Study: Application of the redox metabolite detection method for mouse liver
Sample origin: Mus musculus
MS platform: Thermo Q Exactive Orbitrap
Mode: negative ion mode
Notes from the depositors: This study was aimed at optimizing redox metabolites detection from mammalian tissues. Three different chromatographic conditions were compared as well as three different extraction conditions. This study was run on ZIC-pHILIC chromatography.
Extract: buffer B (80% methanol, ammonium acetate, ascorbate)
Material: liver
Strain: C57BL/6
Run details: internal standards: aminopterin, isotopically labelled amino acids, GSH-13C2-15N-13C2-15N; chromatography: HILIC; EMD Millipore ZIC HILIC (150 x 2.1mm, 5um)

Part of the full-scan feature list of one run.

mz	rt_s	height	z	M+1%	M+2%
172.917	967	2.1e4	-	-	-
117.019	969	1.4e5	-	-	-
154.948	969	1.1e5	-	-	-
196.936	969	2.5e4	-	-	-
153.056	969	2.0e4	-	-	-
112.961	969	2.0e4	-	-	-
125.061	969	2.0e4	-	-	-
279.233	970	7.0e4	1	15	-
414.846	970	2.0e4	-	-	-
188.955	970	1.9e4	-	-	-
192.920	970	1.9e4	-	-	-
124.007	972	1.4e5	-	-	-
286.060	972	1.2e5	-	-	-
144.976	972	2.4e4	-	-	-
175.025	978	1.2e5	-	-	-
286.060	978	8.7e4	-	-	-
185.009	978	6.4e4	-	-	-
179.056	978	2.6e4	-	-	-
366.116	978	2.5e4	-	-	-
503.055	978	2.5e4	-	-	-
116.035	978	2.3e4	-	-	-
396.961	978	2.1e4	-	-	-
306.985	978	1.9e4	-	-	-
111.020	979	3.0e4	-	-	-
123.009	979	2.4e4	-	-	-
224.916	979	1.9e4	-	-	-
362.855	982	2.5e4	-	-	-
172.917	982	1.9e4	-	-	-
234.945	984	2.5e4	-	-	-
185.009	985	1.1e5	-	-	-
366.116	985	6.1e4	-	-	-
133.014	985	5.5e4	-	-	-
346.056	985	5.3e4	-	-	-
340.125	985	5.3e4	-	-	-
503.055	985	5.1e4	-	-	-
403.121	985	3.0e4	-	-	-
137.967	985	2.9e4	-	-	-
364.991	985	2.8e4	-	-	-
159.103	985	2.2e4	-	-	-
191.020	985	2.2e4	-	-	-
145.014	985	1.9e4	-	-	-
139.015	985	1.8e4	-	-	-
163.077	987	1.9e4	-	-	-
200.958	987	1.9e4	-	-	-
130.087	988	2.0e4	-	-	-
141.056	988	1.9e4	-	-	-
169.098	988	1.9e4	-	-	-
125.097	988	1.9e4	-	-	-
160.062	990	2.7e4	-	-	-
255.901	991	2.2e4	-	-	-
286.060	993	1.2e5	-	-	-
242.052	993	2.1e4	-	-	-
117.929	993	1.9e4	-	-	-
157.051	994	2.4e4	-	-	-
201.077	994	2.0e4	-	-	-
113.036	994	2.0e4	-	-	-
144.976	996	2.3e4	-	-	-
134.986	997	2.4e4	-	-	-
141.019	997	2.0e4	-	-	-
296.883	999	3.4e4	-	-	-
190.919	999	2.3e4	-	-	-
187.061	999	2.2e4	-	-	-
194.940	999	2.1e4	-	-	-
93.001	1000	3.0e4	-	-	-
93.018	1000	2.3e4	-	-	-
83.014	1002	2.1e4	-	-	-
96.978	1003	4.8e4	-	-	-
130.051	1003	2.0e4	-	-	-
115.040	1005	1.4e5	-	-	-
90.028	1005	2.0e4	-	-	-
170.997	1005	1.9e4	-	-	-
286.060	1006	1.5e5	-	-	-
195.051	1006	1.4e5	-	-	-
366.116	1006	4.6e4	-	-	-
503.054	1006	2.4e4	-	-	-
346.056	1006	2.3e4	-	-	-
276.901	1008	3.2e4	-	-	-
123.056	1008	3.1e4	-	-	-
196.936	1008	2.5e4	-	-	-
179.056	1008	1.9e4	-	-	-
331.000	1009	3.3e4	-	-	-
166.023	1009	2.5e4	-	-	-
168.013	1009	2.4e4	-	-	-
163.113	1009	2.0e4	-	-	-
115.040	1011	1.1e5	-	-	-
279.233	1011	8.6e4	1	18	-
207.139	1011	2.2e4	-	-	-
199.134	1011	2.1e4	-	-	-
211.134	1011	2.0e4	-	-	-
125.097	1011	1.9e4	-	-	-
238.889	1013	3.6e4	-	-	-
221.118	1013	2.5e4	-	-	-
195.051	1014	1.4e5	-	-	-
175.025	1014	1.3e5	-	-	-
286.060	1014	1.2e5	-	-	-
96.977	1014	5.0e4	-	-	-
185.009	1014	4.8e4	-	-	-
366.116	1014	3.6e4	-	-	-
503.055	1014	2.7e4	-	-	-
321.130	1014	2.5e4	-	-	-
395.969	1015	3.2e4	-	-	-
346.056	1015	2.2e4	-	-	-
223.134	1016	2.1e4	-	-	-
364.991	1016	1.9e4	-	-	-
434.844	1019	2.2e4	-	-	-
134.973	1019	2.1e4	-	-	-
251.947	1019	1.9e4	-	-	-
121.066	1019	1.9e4	-	-	-
108.046	1020	2.2e4	-	-	-
181.087	1020	1.9e4	-	-	-
191.020	1020	1.9e4	-	-	-
94.030	1020	1.9e4	-	-	-
185.009	1022	3.9e4	-	-	-
107.050	1022	2.7e4	-	-	-
140.035	1022	2.7e4	-	-	-
294.179	1022	2.4e4	-	-	-
315.886	1022	2.1e4	-	-	-
93.019	1023	2.1e4	-	-	-
96.978	1025	5.2e4	-	-	-
220.147	1025	3.4e4	-	-	-
194.940	1025	2.0e4	-	-	-
83.014	1028	2.1e4	-	-	-
142.051	1031	2.4e4	-	-	-
130.051	1031	2.2e4	-	-	-
213.143	1031	1.9e4	-	-	-
316.894	1032	3.6e4	-	-	-
362.855	1032	2.6e4	-	-	-
74.994	1034	3.1e4	-	-	-
86.025	1034	2.3e4	-	-	-
80.965	1035	1.3e5	-	-	-
286.060	1035	1.2e5	1	9	-
117.019	1035	1.2e5	-	-	-
366.116	1035	4.0e4	-	-	-
288.895	1035	2.8e4	-	-	-
232.937	1035	2.7e4	-	-	-
93.019	1035	2.3e4	-	-	-
124.007	1037	1.4e5	-	-	-
503.055	1037	4.9e4	-	-	-
220.147	1037	3.2e4	-	-	-
346.056	1037	3.0e4	-	-	-
364.991	1037	2.9e4	-	-	-
221.182	1037	2.5e4	-	-	-
321.131	1037	2.5e4	-	-	-
340.125	1037	2.5e4	-	-	-
179.056	1037	2.1e4	-	-	-
126.020	1037	2.1e4	-	-	-
297.883	1037	2.0e4	-	-	-
304.061	1037	1.8e4	-	-	-
90.028	1038	1.9e4	-	-	-
113.036	1038	1.8e4	-	-	-
168.013	1040	2.3e4	-	-	-
138.942	1040	2.1e4	-	-	-
255.919	1040	1.9e4	-	-	-
286.060	1043	1.1e5	-	-	-
366.116	1043	4.7e4	-	-	-
503.055	1043	3.4e4	-	-	-
144.976	1043	2.1e4	-	-	-
295.885	1043	2.0e4	-	-	-
163.113	1043	2.0e4	-	-	-
166.015	1043	1.8e4	-	-	-
288.887	1044	2.2e4	-	-	-
128.997	1044	1.9e4	-	-	-
123.009	1044	1.9e4	-	-	-
329.925	1046	2.8e4	-	-	-
116.035	1046	2.5e4	-	-	-
134.973	1046	2.1e4	-	-	-
280.905	1047	3.1e4	-	-	-
125.024	1047	2.8e4	-	-	-
141.019	1047	2.3e4	-	-	-
130.087	1047	2.1e4	-	-	-
164.940	1047	1.9e4	-	-	-
187.061	1047	1.9e4	-	-	-
167.021	1049	1.9e4	-	-	-
257.981	1050	2.1e4	-	-	-
286.060	1052	1.4e5	-	-	-
101.061	1052	1.4e5	-	-	-
187.025	1052	1.9e4	-	-	-
114.020	1053	2.7e4	-	-	-
165.997	1053	2.3e4	-	-	-
330.922	1053	2.2e4	-	-	-
141.056	1053	2.1e4	-	-	-
154.972	1055	2.0e4	-	-	-
154.947	1056	9.1e4	-	-	-
96.977	1056	5.9e4	-	-	-
74.994	1058	3.4e4	-	-	-
112.999	1058	2.6e4	-	-	-
163.040	1059	2.2e4	-	-	-
392.864	1059	1.9e4	-	-	-
90.028	1059	1.9e4	-	-	-
156.908	1061	8.7e4	-	-	-
138.020	1061	8.3e4	-	-	-
160.910	1061	3.0e4	-	-	-
362.855	1061	2.6e4	-	-	-
179.056	1061	2.2e4	-	-	-
346.056	1062	3.2e4	-	-	-
286.060	1062	1.4e5	1	13	-
154.960	1062	9.3e4	-	-	-
366.116	1062	5.7e4	-	-	-
321.131	1062	5.0e4	-	-	-
396.961	1062	4.6e4	-	-	-
